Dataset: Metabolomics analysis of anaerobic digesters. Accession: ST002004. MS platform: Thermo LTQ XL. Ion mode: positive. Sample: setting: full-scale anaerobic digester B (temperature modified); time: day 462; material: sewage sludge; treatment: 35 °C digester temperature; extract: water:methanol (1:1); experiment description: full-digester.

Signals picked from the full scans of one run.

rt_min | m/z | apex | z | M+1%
0.09 | 60.044 | 3.4e5 | - | -
0.22 | 326.067 | 7.5e3 | - | -
0.24 | 64.015 | 3.5e5 | - | -
0.24 | 60.044 | 3.3e5 | - | -
0.27 | 64.015 | 3.6e5 | - | -
0.27 | 325.072 | 1.1e4 | - | -
0.27 | 111.066 | 8.2e3 | - | -
0.27 | 96.921 | 7.4e3 | - | -
0.28 | 286.108 | 1.3e4 | - | -
0.28 | 286.120 | 1.2e4 | - | -
0.33 | 64.015 | 3.7e5 | - | -
0.35 | 59.060 | 2.0e5 | 1 | 2
0.36 | 260.933 | 7.4e4 | - | -
0.36 | 180.976 | 1.2e4 | - | -
0.36 | 262.929 | 1.1e4 | - | -
0.38 | 277.960 | 3.1e4 | - | -
0.41 | 330.209 | 2.8e4 | 1 | 22
0.41 | 316.194 | 2.4e4 | - | -
0.41 | 149.022 | 1.7e4 | - | -
0.43 | 286.108 | 8.0e3 | - | -
0.44 | 60.044 | 3.2e5 | - | -
0.44 | 292.906 | 8.5e3 | - | -
0.48 | 268.103 | 3.9e4 | - | -
0.48 | 634.507 | 1.1e4 | - | -
0.49 | 60.044 | 3.3e5 | - | -
0.51 | 59.060 | 1.9e5 | 1 | 2
0.54 | 427.378 | 7.9e4 | 1 | 28
0.56 | 536.436 | 2.7e4 | 1 | 38
0.57 | 133.027 | 1.5e4 | - | -
0.57 | 228.961 | 1.4e4 | - | -
0.59 | 372.274 | 4.3e4 | - | -
0.59 | 267.171 | 1.7e4 | - | -
0.59 | 203.121 | 1.4e4 | - | -
0.59 | 277.128 | 1.4e4 | - | -
0.59 | 245.988 | 1.3e4 | - | -
0.60 | 368.028 | 1.2e4 | - | -
0.60 | 245.131 | 1.2e4 | - | -
0.62 | 291.143 | 3.3e4 | - | -
0.62 | 333.299 | 2.0e4 | - | -
0.62 | 322.186 | 1.1e4 | - | -
0.62 | 394.207 | 9.4e3 | - | -
0.63 | 308.170 | 4.7e4 | - | -
0.63 | 350.326 | 2.7e4 | 1 | 21
0.63 | 319.284 | 2.0e4 | - | -
0.63 | 286.143 | 1.3e4 | - | -
0.63 | 227.127 | 1.2e4 | - | -
0.63 | 364.342 | 7.8e3 | - | -
0.65 | 286.237 | 2.4e4 | - | -
0.65 | 336.310 | 2.1e4 | 1 | 20
0.65 | 554.550 | 1.8e4 | - | -
0.65 | 568.564 | 1.2e4 | - | -
0.65 | 209.153 | 1.2e4 | - | -
0.66 | 64.015 | 3.7e5 | - | -
0.66 | 432.237 | 7.1e4 | 1 | 22
0.66 | 415.210 | 5.2e4 | 1 | 25
0.66 | 357.311 | 3.2e4 | - | -
0.66 | 81.987 | 2.8e4 | - | -
0.66 | 526.517 | 1.6e4 | - | -
0.66 | 541.536 | 9.8e3 | - | -
0.68 | 425.135 | 2.7e4 | - | -
0.68 | 216.159 | 2.7e4 | - | -
0.68 | 445.232 | 2.3e4 | - | -
0.68 | 474.247 | 2.3e4 | - | -
0.68 | 394.352 | 1.5e4 | - | -
0.68 | 235.154 | 1.3e4 | - | -
0.68 | 82.052 | 7.6e3 | - | -
0.70 | 380.337 | 2.6e4 | 1 | 18
0.70 | 363.310 | 1.3e4 | - | -
0.70 | 105.042 | 1.1e4 | - | -
0.70 | 377.326 | 1.0e4 | - | -
0.70 | 408.368 | 9.5e3 | - | -
0.71 | 88.075 | 3.7e5 | 1 | 2
0.71 | 228.195 | 9.7e4 | 1 | 10
0.71 | 570.544 | 4.3e4 | 1 | 39
0.71 | 584.560 | 3.0e4 | 1 | 33
0.73 | 64.015 | 3.5e5 | - | -
0.73 | 333.206 | 4.6e4 | 1 | 17
0.73 | 237.102 | 2.1e4 | - | -
0.73 | 556.528 | 1.7e4 | - | -
0.73 | 221.174 | 1.6e4 | - | -
0.73 | 214.180 | 1.4e4 | - | -
0.73 | 279.216 | 1.1e4 | - | -
0.73 | 452.394 | 1.0e4 | - | -
0.73 | 200.164 | 9.1e3 | - | -
0.73 | 298.273 | 8.8e3 | - | -
0.73 | 235.190 | 8.0e3 | - | -
0.74 | 207.159 | 1.6e5 | 1 | 6
0.74 | 243.170 | 9.6e4 | 1 | 9
0.74 | 224.185 | 2.8e4 | - | -
0.74 | 287.058 | 2.0e4 | - | -
0.74 | 111.066 | 9.5e3 | - | -
0.76 | 159.043 | 6.5e4 | - | -
0.76 | 244.227 | 5.0e4 | - | -
0.76 | 438.378 | 3.6e4 | 1 | 19
0.76 | 249.170 | 1.7e4 | - | -
0.77 | 88.075 | 3.5e5 | - | -
0.77 | 144.982 | 7.4e4 | - | -
0.77 | 172.133 | 5.4e4 | - | -
0.77 | 424.363 | 4.0e4 | 1 | 28
0.77 | 146.980 | 3.1e4 | - | -
0.77 | 142.016 | 2.9e4 | - | -
0.77 | 382.280 | 1.9e4 | - | -
0.77 | 227.164 | 1.8e4 | - | -
0.77 | 231.159 | 1.7e4 | - | -
0.77 | 324.238 | 1.6e4 | - | -
0.77 | 498.364 | 1.5e4 | - | -
0.77 | 179.972 | 1.3e4 | - | -
0.77 | 268.097 | 8.2e3 | - | -
0.79 | 64.015 | 2.8e5 | - | -
0.79 | 59.060 | 2.6e5 | - | -
0.79 | 288.253 | 1.6e5 | - | -
0.79 | 482.404 | 8.2e4 | 1 | 20
0.79 | 502.372 | 4.3e4 | - | -
0.79 | 496.420 | 3.2e4 | - | -
0.79 | 286.237 | 2.9e4 | - | -
0.79 | 440.322 | 1.8e4 | - | -
0.79 | 143.081 | 9.8e3 | - | -
0.80 | 193.143 | 9.9e4 | - | -
0.80 | 570.456 | 7.4e4 | - | -
0.80 | 526.430 | 6.7e4 | - | -
0.80 | 512.414 | 5.8e4 | - | -
0.80 | 114.091 | 5.0e4 | - | -
0.80 | 269.211 | 4.0e4 | - | -
0.80 | 293.211 | 3.8e4 | - | -
0.80 | 210.170 | 2.4e4 | - | -
0.80 | 546.399 | 2.2e4 | - | -
0.80 | 540.446 | 2.2e4 | - | -
0.80 | 614.446 | 1.4e4 | - | -
0.80 | 325.238 | 1.0e4 | - | -
0.82 | 272.258 | 3.3e5 | 1 | 11
0.82 | 284.222 | 6.4e4 | - | -
0.82 | 244.190 | 5.4e4 | - | -
0.82 | 223.154 | 4.0e4 | - | -
0.82 | 319.226 | 3.9e4 | - | -
0.82 | 114.091 | 3.3e4 | - | -
0.82 | 372.222 | 2.5e4 | - | -
0.82 | 308.096 | 2.2e4 | - | -
0.82 | 246.206 | 1.4e4 | - | -
0.82 | 286.107 | 1.0e4 | - | -
0.82 | 316.284 | 9.6e3 | - | -
0.82 | 95.060 | 9.0e3 | - | -
0.83 | 300.289 | 4.0e4 | - | -
0.83 | 165.109 | 2.2e4 | - | -
0.83 | 140.001 | 1.2e4 | - | -
0.83 | 66.149 | 9.1e3 | - | -
0.83 | 81.044 | 8.0e3 | - | -
0.85 | 406.202 | 3.5e5 | 1 | 19
0.85 | 118.086 | 2.1e4 | - | -
0.85 | 209.138 | 2.0e4 | - | -
0.85 | 231.120 | 8.2e3 | - | -
0.85 | 181.028 | 7.7e3 | - | -
0.86 | 118.086 | 2.0e4 | - | -
0.88 | 123.091 | 1.2e5 | - | -
0.88 | 101.071 | 3.7e4 | - | -
0.88 | 358.367 | 2.8e4 | 1 | 20
0.88 | 124.086 | 2.4e4 | - | -
0.88 | 356.352 | 1.6e4 | - | -
0.88 | 164.106 | 9.9e3 | - | -
0.88 | 399.357 | 9.9e3 | - | -
0.88 | 192.141 | 7.9e3 | - | -
0.91 | 165.113 | 2.6e4 | - | -
0.91 | 330.336 | 2.2e4 | 1 | 30
0.91 | 274.273 | 1.3e4 | - | -
0.94 | 227.175 | 1.9e4 | - | -
0.94 | 328.321 | 1.4e4 | - | -
0.94 | 334.294 | 1.3e4 | - | -
0.94 | 164.113 | 1.0e4 | - | -
0.94 | 158.153 | 7.9e3 | - | -
0.95 | 64.015 | 2.0e5 | - | -
0.95 | 114.091 | 1.4e4 | - | -
0.95 | 131.081 | 9.4e3 | - | -
0.97 | 171.149 | 6.0e4 | - | -
0.98 | 83.060 | 5.8e4 | - | -
0.98 | 287.116 | 3.6e4 | - | -
0.98 | 122.096 | 1.0e4 | - | -
1.00 | 79.989 | 1.7e5 | - | -
1.00 | 74.096 | 8.1e4 | - | -
1.01 | 302.305 | 2.0e4 | - | -
1.01 | 165.113 | 1.2e4 | - | -
1.01 | 141.066 | 8.1e3 | - | -
1.01 | 117.054 | 7.5e3 | - | -
1.03 | 101.071 | 1.6e4 | - | -
1.03 | 372.347 | 8.8e3 | - | -
1.05 | 88.063 | 1.4e4 | - | -
1.05 | 81.987 | 1.0e4 | - | -
1.05 | 438.381 | 8.6e3 | - | -
1.05 | 733.996 | 8.4e3 | - | -
1.06 | 177.043 | 3.0e5 | - | -
1.06 | 179.040 | 2.9e5 | - | -
1.06 | 715.064 | 2.0e5 | - | -
1.06 | 338.050 | 8.9e4 | - | -
1.06 | 285.046 | 8.6e4 | - | -
1.06 | 181.037 | 4.8e4 | - | -
1.06 | 719.058 | 4.7e4 | - | -
1.06 | 287.043 | 4.6e4 | - | -
1.11 | 105.090 | 1.1e4 | - | -
1.12 | 152.099 | 7.9e3 | - | -
1.12 | 344.041 | 7.6e3 | - | -
1.14 | 173.078 | 1.4e4 | - | -
1.14 | 459.350 | 8.2e3 | - | -
